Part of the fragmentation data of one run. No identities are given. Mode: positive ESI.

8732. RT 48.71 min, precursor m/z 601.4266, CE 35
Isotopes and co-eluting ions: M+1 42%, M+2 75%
583.4111(1.000),
509.2488(0.355),
221.1210(0.299),
491.4209(0.182),
582.6193(0.156),
584.4716(0.153),
581.3972(0.112),
393.3854(0.105),
301.2081(0.087),
565.5078(0.078),
367.1877(0.060),
510.3709(0.053),
222.1915(0.045),
375.2258(0.044),
209.2417(0.044),
203.2398(0.041),
377.3347(0.041)

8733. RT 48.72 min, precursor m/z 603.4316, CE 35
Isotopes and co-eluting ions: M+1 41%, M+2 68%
585.5046(1.000),
584.5908(0.756),
511.5026(0.579),
583.3948(0.319),
223.1832(0.272),
493.3887(0.253),
221.1019(0.213),
510.5025(0.207),
393.3359(0.166),
395.3730(0.108),
301.2803(0.100),
567.4718(0.094),
209.2023(0.082),
565.4399(0.076),
287.2217(0.074),
421.3914(0.073),
203.1474(0.071),
547.2991(0.070),
509.5911(0.066),
211.1695(0.062),
566.4775(0.060),
222.1724(0.058),
492.4482(0.057),
303.3109(0.053),
394.3407(0.052),
289.2881(0.050),
197.0389(0.049),
431.4441(0.049),
375.3276(0.049),
275.2634(0.047),
283.2747(0.045),
377.3803(0.044),
183.1822(0.043),
277.2186(0.042),
491.4794(0.042),
389.4370(0.040)

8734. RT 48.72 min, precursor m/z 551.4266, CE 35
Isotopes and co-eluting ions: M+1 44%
533.3649(1.000),
429.3696(0.294),
495.5005(0.232),
411.4359(0.202),
345.2874(0.188),
397.3073(0.161),
459.2699(0.151),
359.3015(0.136),
209.1801(0.135),
223.2414(0.134),
175.2119(0.113),
211.2320(0.111),
283.1912(0.110),
451.3351(0.109),
265.2012(0.108),
237.1495(0.103),
197.1920(0.103),
185.2334(0.089),
427.3854(0.089),
349.3257(0.086),
443.4330(0.086),
385.4588(0.084),
467.3248(0.083),
457.4358(0.082),
275.3367(0.081),
261.2737(0.081),
373.4453(0.081),
333.3066(0.080),
453.4030(0.078),
403.2292(0.076),
267.3048(0.073),
363.1685(0.073),
239.2081(0.071),
357.3062(0.068),
213.2298(0.067),
319.3372(0.065)

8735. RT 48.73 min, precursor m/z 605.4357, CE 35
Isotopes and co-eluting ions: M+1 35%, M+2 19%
587.4280(1.000),
513.4175(0.470),
585.4401(0.367),
586.4050(0.366),
223.1966(0.271),
512.2626(0.212),
584.6544(0.202),
495.4084(0.179),
395.3389(0.135),
567.4548(0.103),
289.2922(0.068),
209.1708(0.066),
377.4167(0.065),
494.4902(0.060),
393.2936(0.060),
222.2553(0.057),
302.3497(0.055),
549.4516(0.051),
221.1444(0.050),
423.3052(0.048),
225.2293(0.047),
493.2979(0.046),
211.1364(0.046),
288.2707(0.045),
313.3766(0.044),
301.2526(0.043),
394.3701(0.042),
457.3640(0.042),
275.3376(0.041),
203.0392(0.041)

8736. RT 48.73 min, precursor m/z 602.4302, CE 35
584.3942(1.000),
510.4586(0.252),
583.7343(0.181),
492.5248(0.160),
221.1405(0.141),
566.3916(0.116),
222.1946(0.097),
394.3531(0.093),
509.4379(0.090),
223.1846(0.067),
393.4611(0.064),
302.2760(0.061),
301.3018(0.052),
546.4056(0.047),
392.2692(0.042)

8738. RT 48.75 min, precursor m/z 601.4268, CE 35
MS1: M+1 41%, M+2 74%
583.2609(1.000),
509.3707(0.258),
221.1214(0.250),
491.3773(0.139),
584.3179(0.119),
581.4348(0.099),
393.3266(0.072),
565.4639(0.067),
391.4308(0.047),
508.5436(0.041)

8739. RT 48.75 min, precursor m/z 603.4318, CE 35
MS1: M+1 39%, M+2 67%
585.4182(1.000),
584.5818(0.543),
511.5005(0.413),
583.5888(0.298),
223.1644(0.245),
221.1501(0.236),
510.6091(0.215),
393.3484(0.174),
493.4789(0.174),
567.4357(0.098),
395.3499(0.096),
301.2688(0.089),
222.2110(0.078),
565.2783(0.071),
209.1225(0.068),
492.3572(0.062),
421.3817(0.060),
509.5196(0.060),
566.4734(0.056),
377.3855(0.056),
291.2714(0.053),
547.4330(0.052),
394.3817(0.051),
287.2482(0.048),
249.1566(0.048),
303.2950(0.046),
582.7885(0.045),
367.3082(0.045),
491.3411(0.045),
375.2686(0.044),
203.2035(0.043),
277.0878(0.041),
427.3383(0.041)

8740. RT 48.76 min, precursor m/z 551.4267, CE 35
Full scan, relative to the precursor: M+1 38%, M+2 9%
533.3460(1.000),
429.1714(0.314),
411.3461(0.245),
495.4716(0.207),
345.3625(0.201),
209.0141(0.146),
459.4158(0.139),
283.1959(0.135),
453.3358(0.135),
333.2394(0.133),
359.2171(0.130),
265.1682(0.119),
197.1548(0.119),
225.2208(0.113),
319.2079(0.108),
275.3084(0.103),
223.2767(0.103),
337.3177(0.101),
281.3484(0.096),
195.2388(0.095),
253.1821(0.094),
221.2512(0.093),
357.2734(0.092),
171.0962(0.089),
439.2650(0.088),
267.2280(0.088),
277.2682(0.088),
187.2086(0.086),
397.3276(0.084),
263.1382(0.082),
201.1812(0.082),
321.3702(0.082),
295.3398(0.081),
371.2636(0.078),
427.4827(0.078),
373.2659(0.078)

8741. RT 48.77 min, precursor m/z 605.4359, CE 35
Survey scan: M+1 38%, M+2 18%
587.4479(1.000),
586.5477(0.702),
585.5336(0.559),
513.3809(0.412),
223.1977(0.404),
512.5595(0.392),
495.4176(0.253),
395.4009(0.235),
584.4149(0.205),
209.2015(0.119),
567.4082(0.117),
494.3859(0.114),
394.3191(0.105),
511.2806(0.102),
303.3065(0.094),
393.3541(0.081),
225.2332(0.078),
423.3905(0.078),
313.2957(0.075),
377.2964(0.074),
224.2325(0.067),
568.4556(0.063),
222.2579(0.063),
549.4896(0.062),
183.1991(0.061),
493.3517(0.060),
203.2539(0.057),
391.2769(0.056),
288.2538(0.056),
275.3014(0.054),
396.3845(0.054),
301.2045(0.053),
421.3645(0.052),
287.2046(0.051),
239.2326(0.050),
302.3456(0.050)

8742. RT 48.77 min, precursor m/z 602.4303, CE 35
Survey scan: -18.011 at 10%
584.2280(1.000),
510.4955(0.253),
221.2377(0.159),
509.5275(0.109),
566.4537(0.097),
394.3699(0.087),
492.4601(0.079),
491.6700(0.076),
222.2025(0.076),
393.3889(0.060),
301.3307(0.053),
223.1172(0.042)

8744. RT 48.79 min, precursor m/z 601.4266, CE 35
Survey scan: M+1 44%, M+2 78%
583.4135(1.000),
221.1580(0.285),
509.3405(0.234),
491.3417(0.182),
582.7048(0.162),
584.4727(0.092),
393.2817(0.091),
581.4295(0.087),
508.7305(0.077),
565.4470(0.065),
301.3087(0.064),
507.3538(0.053),
391.3324(0.047),
223.1496(0.045),
375.3812(0.043),
287.2742(0.040)

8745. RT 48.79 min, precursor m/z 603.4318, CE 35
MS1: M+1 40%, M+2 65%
585.4394(1.000),
584.3692(0.491),
511.3872(0.395),
223.1920(0.218),
510.4037(0.218),
583.4067(0.208),
221.2007(0.176),
393.3696(0.162),
493.5123(0.156),
492.6027(0.094),
395.3994(0.086),
301.3054(0.079),
565.4051(0.076),
222.1871(0.066),
567.4090(0.064),
394.3452(0.060),
375.3366(0.056),
209.1728(0.055),
203.2606(0.055),
303.2894(0.053),
289.2976(0.049),
509.3262(0.049),
275.2781(0.047),
491.3834(0.047),
367.4024(0.047),
566.6137(0.046),
421.3136(0.043),
377.3472(0.040)

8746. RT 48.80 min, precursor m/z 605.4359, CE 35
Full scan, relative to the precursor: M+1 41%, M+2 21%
587.4134(1.000),
586.5906(0.612),
513.4510(0.479),
585.4729(0.458),
223.2614(0.336),
495.4953(0.300),
395.3693(0.241),
512.5534(0.168),
567.4279(0.146),
584.6215(0.126),
221.2684(0.092),
303.3221(0.091),
209.1118(0.079),
493.3338(0.071),
289.3317(0.070),
313.3055(0.068),
447.3860(0.068),
183.1847(0.065),
301.3229(0.063),
369.3969(0.059),
249.1910(0.058),
211.2403(0.054),
224.2137(0.053),
377.1758(0.053),
379.3740(0.051),
511.4888(0.050),
302.2841(0.050),
393.3235(0.050),
569.3573(0.049),
235.1815(0.049),
394.3449(0.046),
437.2996(0.045),
222.1836(0.044),
529.4013(0.043),
429.4050(0.042),
203.1318(0.042)

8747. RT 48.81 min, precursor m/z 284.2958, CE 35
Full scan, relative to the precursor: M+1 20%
102.1024(1.000),
88.1176(0.729),
116.0690(0.426),
214.2448(0.286),
186.2212(0.283),
200.2150(0.239),
172.1877(0.234),
130.0915(0.229),
158.1264(0.155),
121.0529(0.117),
95.0227(0.076),
100.1071(0.068),
135.1135(0.066),
93.0749(0.061),
256.3188(0.055),
111.1065(0.052),
265.7855(0.044)

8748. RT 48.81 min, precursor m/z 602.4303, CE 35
584.3353(1.000),
510.3227(0.297),
221.1389(0.186),
566.3953(0.133),
394.3703(0.112),
509.3589(0.096),
222.1418(0.091),
492.3434(0.089),
491.6852(0.084),
393.2971(0.069),
301.3004(0.060),
223.1958(0.057),
422.3768(0.052),
287.2595(0.040),
300.3129(0.040)

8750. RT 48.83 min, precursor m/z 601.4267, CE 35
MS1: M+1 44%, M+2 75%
583.4319(1.000),
509.3664(0.284),
221.1038(0.271),
582.7973(0.255),
491.3569(0.204),
584.4799(0.150),
393.2328(0.107),
565.4207(0.085),
581.3791(0.082),
391.3041(0.072),
301.3010(0.066),
508.4964(0.066),
507.3298(0.055),
287.3144(0.044),
520.3755(0.043)

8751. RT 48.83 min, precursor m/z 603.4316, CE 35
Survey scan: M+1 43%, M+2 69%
585.3959(1.000),
584.5331(0.429),
511.4880(0.427),
583.5513(0.298),
223.1633(0.224),
510.6187(0.167),
493.4726(0.157),
393.3566(0.153),
221.2208(0.144),
567.4189(0.092),
565.3378(0.076),
222.2058(0.067),
395.4623(0.063),
301.2448(0.061),
287.2932(0.058),
421.2665(0.050),
375.4022(0.049),
427.4711(0.048),
492.4138(0.046),
566.4094(0.046),
183.0309(0.046),
547.5529(0.041)

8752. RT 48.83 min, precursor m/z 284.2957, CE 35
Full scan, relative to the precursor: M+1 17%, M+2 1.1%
102.0482(1.000),
88.0259(0.828),
116.1519(0.508),
186.1380(0.322),
172.2244(0.236),
130.0434(0.222),
228.2742(0.213),
158.1984(0.192),
144.1044(0.170),
97.0480(0.104),
121.0891(0.083),
135.1438(0.083),
95.0081(0.079),
99.9884(0.073),
93.0293(0.069),
149.1443(0.068),
109.1445(0.058),
85.0864(0.052),
111.0265(0.044),
114.0579(0.043),
125.1607(0.040)

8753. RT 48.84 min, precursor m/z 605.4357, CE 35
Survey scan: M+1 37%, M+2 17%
587.4479(1.000),
586.5580(0.730),
513.3989(0.602),
585.4045(0.445),
223.1590(0.348),
495.3824(0.236),
395.3182(0.229),
512.5067(0.211),
584.4510(0.182),
567.5157(0.112),
303.3269(0.111),
493.4208(0.101),
377.3768(0.080),
511.4532(0.079),
289.1650(0.075),
221.2102(0.073),
494.5295(0.071),
211.2129(0.065),
393.3006(0.063),
569.3839(0.063),
209.1548(0.060),
423.4014(0.057),
224.2744(0.057),
225.1764(0.056),
437.2791(0.054),
566.5612(0.053),
183.0428(0.053),
367.2503(0.051),
357.2823(0.051),
222.1498(0.049),
288.1320(0.048),
446.5295(0.048),
396.2186(0.046),
547.4813(0.045),
249.2562(0.045),
313.1705(0.044)

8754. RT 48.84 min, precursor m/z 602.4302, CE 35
584.3324(1.000),
510.4367(0.276),
221.2197(0.173),
566.4607(0.114),
492.4308(0.109),
394.3055(0.105),
509.3966(0.094),
223.1736(0.057),
301.2205(0.045),
287.2346(0.044),
393.2205(0.041),
422.4012(0.041),
247.1468(0.040)

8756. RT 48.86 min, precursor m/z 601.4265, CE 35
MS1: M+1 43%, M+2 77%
583.3221(1.000),
221.1175(0.244),
509.3763(0.235),
491.3474(0.178),
584.4613(0.128),
581.4744(0.088),
393.3977(0.078),
565.3622(0.066),
301.2268(0.047),
391.3015(0.046),
508.6029(0.044)

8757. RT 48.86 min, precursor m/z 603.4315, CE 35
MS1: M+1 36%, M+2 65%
585.4911(1.000),
584.5707(0.500),
511.3787(0.439),
221.2043(0.216),
583.2706(0.214),
493.4435(0.201),
223.2438(0.198),
393.1870(0.136),
567.4740(0.127),
510.4970(0.125),
395.3518(0.098),
565.3859(0.079),
301.3033(0.073),
492.5499(0.061),
209.1693(0.059),
303.3082(0.052),
289.3135(0.050),
377.3095(0.047),
357.4116(0.045),
287.3034(0.045),
249.2554(0.044),
427.4003(0.043),
422.3550(0.041),
207.0001(0.041),
203.1820(0.041)

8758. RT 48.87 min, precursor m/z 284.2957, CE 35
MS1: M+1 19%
102.0393(1.000),
116.1060(0.500),
214.2355(0.278),
172.1775(0.262),
130.0916(0.232),
158.1513(0.190),
97.0921(0.096),
95.0790(0.085),
266.1680(0.079),
121.1608(0.076),
135.0551(0.063),
149.1577(0.055),
85.0907(0.051),
110.9937(0.051),
93.1082(0.047),
114.0889(0.046)

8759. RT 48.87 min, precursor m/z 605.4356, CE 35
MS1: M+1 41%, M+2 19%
587.3948(1.000),
586.4055(0.483),
513.4030(0.474),
585.4568(0.388),
223.2599(0.257),
495.3750(0.219),
512.4402(0.211),
584.5942(0.201),
395.3583(0.172),
511.5132(0.105),
567.3717(0.099),
303.2559(0.085),
289.2873(0.072),
493.3756(0.068),
494.4841(0.066),
221.1104(0.063),
393.3338(0.062),
423.3298(0.062),
375.3335(0.059),
394.3053(0.059),
302.3161(0.057),
379.4006(0.052),
203.1484(0.051),
396.3336(0.051),
235.1623(0.049),
224.1639(0.046),
369.3298(0.046),
301.2372(0.046),
447.0511(0.045),
549.4547(0.045),
291.1454(0.044),
566.0997(0.044),
437.2047(0.043),
211.1384(0.043),
377.2485(0.041)

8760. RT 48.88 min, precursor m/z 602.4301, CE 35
584.4156(1.000),
510.3942(0.342),
221.1066(0.216),
583.6329(0.204),
492.4482(0.186),
566.3682(0.153),
509.3351(0.110),
394.3763(0.099),
222.2593(0.098),
491.3452(0.059),
393.2817(0.056),
546.4418(0.048),
223.1779(0.047),
548.4141(0.045),
376.4235(0.044),
301.2841(0.043)

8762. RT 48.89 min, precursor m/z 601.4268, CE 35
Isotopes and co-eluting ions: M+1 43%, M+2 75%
583.4312(1.000),
509.4476(0.315),
221.2316(0.307),
582.8218(0.295),
491.3758(0.218),
584.3725(0.145),
565.3802(0.101),
581.4682(0.093),
393.4142(0.083),
508.7911(0.072),
392.7464(0.062),
301.3331(0.059),
287.3035(0.050),
247.1076(0.050),
391.3857(0.046),
223.1380(0.040),
367.3121(0.040),
510.4022(0.040)

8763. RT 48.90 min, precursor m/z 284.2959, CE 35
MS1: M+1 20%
102.0580(1.000),
116.1345(0.576),
186.2339(0.267),
130.0620(0.262),
172.1849(0.249),
107.1443(0.098),
96.9514(0.095),
266.3342(0.078),
110.9573(0.071),
121.1002(0.065),
93.1225(0.061),
163.1605(0.049),
247.1885(0.042)

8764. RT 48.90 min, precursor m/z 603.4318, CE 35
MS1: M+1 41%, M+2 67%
585.4194(1.000),
511.4753(0.385),
584.4059(0.376),
221.2052(0.218),
510.6568(0.218),
583.5137(0.213),
223.2347(0.203),
493.4282(0.185),
393.3057(0.126),
395.4017(0.089),
567.5661(0.077),
492.5125(0.072),
565.4449(0.072),
209.1826(0.067),
394.3441(0.065),
303.2706(0.057),
301.3174(0.055),
421.3990(0.053),
509.5370(0.050),
375.3016(0.050),
249.2836(0.050),
547.4023(0.046),
367.2960(0.044),
289.3009(0.043)

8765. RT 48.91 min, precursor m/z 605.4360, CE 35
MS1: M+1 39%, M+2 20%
587.5312(1.000),
586.5963(0.761),
585.4413(0.554),
513.5156(0.527),
223.2504(0.384),
512.5897(0.296),
495.4220(0.214),
395.3505(0.204),
584.3892(0.137),
567.4017(0.127),
289.2144(0.086),
303.2993(0.080),
221.1227(0.079),
209.1733(0.076),
393.3948(0.074),
494.4084(0.071),
423.3403(0.070),
224.2643(0.065),
369.3376(0.065),
493.3498(0.061),
183.2023(0.061),
568.4940(0.058),
291.2885(0.056),
511.4260(0.055),
275.2656(0.055),
377.2200(0.055),
302.2891(0.053),
301.2661(0.053),
349.3378(0.053),
288.2850(0.053),
203.2366(0.052),
396.3815(0.051),
249.3018(0.050),
375.3506(0.050),
313.2673(0.049),
437.4487(0.049)

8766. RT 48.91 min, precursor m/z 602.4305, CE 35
584.4593(1.000),
583.6157(0.384),
510.3614(0.311),
221.1345(0.255),
509.4374(0.201),
566.4526(0.142),
394.3156(0.125),
492.4106(0.118),
222.1418(0.113),
393.2510(0.101),
491.5896(0.084),
223.1666(0.062),
565.4482(0.044),
209.2471(0.040)

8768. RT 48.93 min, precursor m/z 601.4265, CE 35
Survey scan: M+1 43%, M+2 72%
583.2682(1.000),
221.1228(0.265),
509.3925(0.250),
491.4216(0.179),
584.4063(0.103),
393.3054(0.093),
565.4635(0.067),
581.3774(0.063),
391.2944(0.058),
301.2960(0.053),
508.4525(0.053),
203.2011(0.045),
209.2489(0.043),
507.2630(0.043),
367.0858(0.041)

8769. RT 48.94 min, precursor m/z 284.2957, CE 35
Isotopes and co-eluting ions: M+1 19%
102.0482(1.000),
88.0363(0.757),
116.0479(0.520),
172.1461(0.235),
228.2455(0.217),
158.2059(0.191),
242.2601(0.183),
144.1868(0.178),
97.0607(0.109),
95.1061(0.089),
107.0674(0.079),
111.0366(0.075),
135.1702(0.073),
149.1438(0.070),
121.1245(0.068),
93.0447(0.064),
85.0024(0.063),
125.0819(0.051),
109.0917(0.049),
163.2079(0.047),
114.0553(0.044),
266.2278(0.041)

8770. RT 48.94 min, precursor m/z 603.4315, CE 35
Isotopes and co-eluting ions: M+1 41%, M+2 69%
585.4380(1.000),
584.4074(0.477),
511.3823(0.430),
583.3987(0.269),
223.1242(0.227),
221.1346(0.210),
510.4047(0.189),
393.3170(0.176),
493.3754(0.171),
567.5068(0.093),
301.3316(0.083),
394.3610(0.083),
566.5434(0.079),
395.2999(0.074),
209.1861(0.066),
421.3235(0.065),
203.1882(0.061),
492.4459(0.060),
222.1941(0.059),
565.3523(0.055),
367.1212(0.055),
509.2607(0.049),
431.3090(0.049),
547.4752(0.048),
377.2951(0.047),
211.2411(0.046),
287.2846(0.045),
375.2770(0.040)

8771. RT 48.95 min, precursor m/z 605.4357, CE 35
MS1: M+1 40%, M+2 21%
587.5278(1.000),
586.5392(0.706),
513.3536(0.598),
585.4014(0.494),
223.1551(0.341),
495.4023(0.267),
512.4183(0.210),
395.2852(0.199),
584.3914(0.169),
303.2395(0.147),
567.4197(0.111),
221.0417(0.106),
394.4363(0.104),
494.3337(0.097),
393.3017(0.091),
211.2586(0.090),
377.3941(0.086),
493.4059(0.077),
549.3622(0.076),
289.2554(0.075),
225.2661(0.067),
375.2490(0.063),
222.1008(0.062),
423.4004(0.061),
203.2180(0.061),
511.3587(0.061),
237.2891(0.056),
183.1356(0.055),
349.2604(0.053),
379.2485(0.052),
313.3161(0.051),
437.3716(0.050),
315.3878(0.050),
302.2113(0.048),
569.4359(0.048),
287.3005(0.048)

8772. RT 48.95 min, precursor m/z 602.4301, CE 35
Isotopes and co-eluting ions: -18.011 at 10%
584.4315(1.000),
510.4772(0.319),
583.5248(0.265),
221.0553(0.196),
509.6118(0.174),
566.3633(0.131),
394.2862(0.127),
492.4412(0.123),
222.2182(0.106),
392.4806(0.065),
393.3361(0.060),
502.6780(0.058),
287.2527(0.055),
301.3277(0.050),
203.2162(0.048),
302.3502(0.044),
528.3909(0.043),
491.4106(0.043),
368.3073(0.042),
391.3662(0.041),
546.3411(0.041),
422.3688(0.040)

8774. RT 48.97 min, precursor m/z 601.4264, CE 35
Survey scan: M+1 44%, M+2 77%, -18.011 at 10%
583.3574(1.000),
221.1118(0.243),
509.4329(0.203),
491.4008(0.196),
584.4356(0.135),
582.6415(0.129),
508.8206(0.108),
393.1031(0.095),
565.3972(0.088),
581.3950(0.072),
301.2422(0.072),
391.3167(0.066),
510.3986(0.056),
223.2478(0.049),
287.2167(0.044),
203.1709(0.041),
507.2148(0.041)

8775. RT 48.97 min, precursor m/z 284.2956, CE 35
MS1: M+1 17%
102.0481(1.000),
88.0373(0.807),
116.0363(0.511),
172.1099(0.277),
200.2495(0.252),
186.1854(0.235),
214.2158(0.234),
228.2575(0.212),
144.1841(0.210),
242.2679(0.137),
97.1190(0.136),
135.1164(0.092),
107.1065(0.087),
93.0489(0.077),
95.0690(0.077),
121.0541(0.074),
111.0485(0.059),
256.2339(0.050),
149.1555(0.044)

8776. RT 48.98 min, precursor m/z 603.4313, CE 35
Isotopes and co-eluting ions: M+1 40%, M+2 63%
585.4499(1.000),
584.5361(0.734),
511.4897(0.430),
583.6650(0.362),
223.2843(0.269),
510.6055(0.260),
221.0907(0.252),
493.3842(0.232),
393.3365(0.165),
301.2621(0.127),
395.2864(0.120),
502.8405(0.113),
567.4703(0.103),
209.1278(0.100),
492.4280(0.092),
394.3575(0.090),
565.4675(0.090),
566.4995(0.082),
222.2202(0.072),
509.6085(0.071),
375.3228(0.064),
203.1866(0.060),
391.3610(0.054),
582.8283(0.054),
302.3369(0.053),
287.3105(0.053),
491.3344(0.053),
427.4103(0.052),
421.4058(0.052),
547.3725(0.052),
313.3214(0.051),
291.2287(0.049),
503.5405(0.048),
349.1660(0.048),
529.5087(0.047),
423.3872(0.045)

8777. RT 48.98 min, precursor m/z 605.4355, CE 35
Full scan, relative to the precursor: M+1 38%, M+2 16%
587.4113(1.000),
586.5871(0.696),
513.4410(0.521),
585.4912(0.488),
223.2778(0.302),
512.4305(0.193),
495.4075(0.188),
395.3195(0.183),
584.5410(0.143),
567.4514(0.134),
303.2663(0.115),
549.4547(0.099),
221.2182(0.083),
209.1656(0.079),
511.4453(0.076),
183.1603(0.071),
379.3492(0.070),
375.3768(0.069),
494.3817(0.069),
349.2559(0.065),
393.3483(0.062),
377.2634(0.061),
423.4543(0.060),
431.3967(0.059),
493.4156(0.059),
249.1881(0.058),
203.2394(0.058),
301.2445(0.057),
225.2683(0.057),
289.3298(0.056),
211.1942(0.055),
302.3337(0.053),
568.5559(0.052),
422.2039(0.050),
396.3279(0.049),
275.2513(0.049)

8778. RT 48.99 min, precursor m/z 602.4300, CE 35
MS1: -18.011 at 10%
584.4191(1.000),
583.7341(0.400),
510.3992(0.276),
221.1641(0.245),
502.7183(0.161),
566.5850(0.159),
509.4915(0.145),
222.1101(0.124),
492.4193(0.121),
393.4666(0.100),
394.3812(0.098),
422.4011(0.060),
223.2398(0.058),
491.3433(0.053),
288.2711(0.051),
301.3409(0.051),
528.3376(0.047),
286.3403(0.043),
546.4717(0.043),
208.0397(0.041),
375.2634(0.040)

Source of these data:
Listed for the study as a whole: Physcomitrium patens, blank sample
Instrument: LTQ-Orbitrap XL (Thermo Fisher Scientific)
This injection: tissue: gametophore; treatment: 34S treatment; organism: Physcomitrium patens; strain: Gransden
Data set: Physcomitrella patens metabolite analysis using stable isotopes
